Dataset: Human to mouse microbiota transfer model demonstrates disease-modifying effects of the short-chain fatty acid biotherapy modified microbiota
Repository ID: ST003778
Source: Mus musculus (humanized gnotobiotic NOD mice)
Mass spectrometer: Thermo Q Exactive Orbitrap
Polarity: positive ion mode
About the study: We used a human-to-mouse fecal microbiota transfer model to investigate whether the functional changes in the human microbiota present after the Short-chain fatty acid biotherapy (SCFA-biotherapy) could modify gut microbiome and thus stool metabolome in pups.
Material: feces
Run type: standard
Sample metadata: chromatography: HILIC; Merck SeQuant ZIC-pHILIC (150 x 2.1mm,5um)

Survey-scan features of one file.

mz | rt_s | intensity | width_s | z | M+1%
343.1540 | 675 | 1.3e5 | 59 | - | -
184.0644 | 675 | 1.3e5 | 17 | - | -
169.1221 | 675 | 1.3e5 | 14 | - | -
676.8128 | 675 | 1.1e5 | 9 | - | -
710.8181 | 675 | 1.0e5 | 8 | - | -
128.9698 | 675 | 1.0e5 | 12 | - | -
195.1137 | 675 | 9.4e4 | 14 | - | -
340.3278 | 676 | 2.0e5 | 14 | - | -
112.0508 | 676 | 1.5e5 | 13 | - | -
221.1177 | 676 | 1.1e5 | 10 | - | -
257.1015 | 676 | 1.4e5 | 19 | - | -
648.8196 | 676 | 1.1e5 | 18 | - | -
157.1703 | 676 | 1.1e5 | 34 | - | -
180.1028 | 676 | 1.0e5 | 12 | - | -
166.1080 | 677 | 3.1e5 | 13 | - | -
1052.7596 | 677 | 1.3e5 | 10 | - | -
357.2839 | 677 | 1.0e5 | 21 | - | -
212.0565 | 678 | 2.8e5 | 10 | - | -
211.0952 | 678 | 1.8e5 | 15 | - | -
121.0399 | 678 | 1.1e5 | 25 | - | -
195.0886 | 678 | 9.7e4 | 8 | - | -
171.1020 | 679 | 1.7e5 | 36 | - | -
413.7915 | 679 | 1.7e5 | 19 | - | -
105.9539 | 679 | 9.1e4 | 13 | - | -
206.1393 | 680 | 2.4e5 | 12 | - | -
738.8119 | 680 | 1.7e5 | 18 | - | -
352.8764 | 680 | 1.2e5 | 36 | - | -
171.1209 | 680 | 1.1e5 | 33 | - | -
356.8566 | 680 | 1.0e5 | 6 | - | -
486.8357 | 680 | 9.7e4 | 15 | - | -
203.1073 | 681 | 1.3e5 | 24 | - | -
189.1131 | 681 | 1.0e5 | 12 | - | -
212.0681 | 683 | 2.7e5 | 15 | - | -
442.9023 | 683 | 1.3e5 | 31 | - | -
155.1183 | 683 | 1.1e5 | 27 | - | -
317.1723 | 683 | 1.0e5 | 6 | - | -
100.1123 | 684 | 2.2e5 | 40 | - | -
590.8572 | 684 | 1.5e5 | 15 | - | -
115.0952 | 685 | 5.6e5 | 6 | - | -
215.1757 | 685 | 1.1e5 | 23 | - | -
268.1174 | 685 | 1.0e5 | 13 | - | -
199.1698 | 685 | 9.8e4 | 7 | - | -
212.0613 | 686 | 2.6e5 | 6 | - | -
212.1356 | 686 | 1.8e5 | 5 | - | -
340.1913 | 686 | 1.2e5 | 6 | - | -
198.1859 | 686 | 9.3e4 | 24 | - | -
472.3789 | 687 | 1.0e5 | 10 | - | -
418.8506 | 687 | 1.0e5 | 30 | - | -
115.0773 | 688 | 5.5e5 | 6 | - | -
107.9670 | 688 | 1.3e5 | 16 | - | -
453.2781 | 689 | 1.4e5 | 4 | - | -
663.8482 | 689 | 1.3e5 | 16 | - | -
822.7924 | 689 | 1.1e5 | 10 | - | -
187.1080 | 689 | 1.1e5 | 20 | - | -
115.0934 | 690 | 4.3e5 | 17 | - | -
115.0718 | 690 | 3.5e5 | 5 | - | -
115.0982 | 690 | 3.3e5 | 5 | - | -
319.8958 | 690 | 2.5e5 | 20 | - | -
115.0545 | 690 | 2.2e5 | 19 | - | -
231.1368 | 690 | 9.3e4 | 13 | - | -
169.0727 | 690 | 9.0e4 | 5 | - | -
115.0786 | 691 | 4.7e5 | 18 | - | -
132.9650 | 691 | 1.4e5 | 47 | - | -
379.2378 | 691 | 1.3e5 | 20 | - | -
184.1452 | 691 | 1.2e5 | 18 | - | -
115.1004 | 693 | 4.2e5 | 4 | - | -
212.1288 | 693 | 3.3e5 | 9 | - | -
253.9239 | 693 | 2.7e5 | 19 | - | -
340.3282 | 693 | 1.7e5 | 4 | - | -
679.5728 | 693 | 1.2e5 | 15 | - | -
158.1653 | 693 | 1.2e5 | 10 | - | -
968.7785 | 693 | 1.1e5 | 9 | - | -
425.8604 | 693 | 1.1e5 | 11 | - | -
262.1440 | 694 | 1.0e5 | 28 | - | -
549.8630 | 694 | 9.7e4 | 6 | - | -
180.1030 | 694 | 9.1e4 | 11 | - | -
326.1748 | 695 | 3.1e5 | 27 | - | -
351.1192 | 695 | 2.9e5 | 25 | - | -
247.1404 | 695 | 1.7e5 | 15 | - | -
527.8803 | 695 | 1.4e5 | 15 | - | -
564.8338 | 695 | 1.3e5 | 18 | - | -
1030.7774 | 695 | 1.0e5 | 7 | - | -
116.0841 | 695 | 5.2e5 | 26 | - | -
359.8878 | 695 | 1.6e5 | 11 | - | -
172.1701 | 695 | 1.4e5 | 33 | - | -
240.1428 | 695 | 1.2e5 | 21 | - | -
147.9596 | 695 | 1.1e5 | 11 | - | -
205.0979 | 695 | 1.0e5 | 13 | - | -
348.7738 | 696 | 1.7e5 | 66 | - | -
151.0968 | 696 | 1.3e5 | 45 | - | -
118.0653 | 696 | 1.0e5 | 11 | - | -
212.1352 | 697 | 3.5e5 | 5 | - | -
228.1232 | 697 | 1.4e5 | 84 | - | -
157.1701 | 697 | 9.2e4 | 8 | - | -
133.0722 | 698 | 5.3e5 | 12 | - | -
183.0656 | 698 | 1.2e5 | 14 | - | -
182.1541 | 698 | 1.0e5 | 26 | - | -
648.8180 | 698 | 9.4e4 | 12 | - | -
212.1122 | 699 | 3.6e5 | 5 | - | -
173.0811 | 699 | 1.1e5 | 21 | - | -
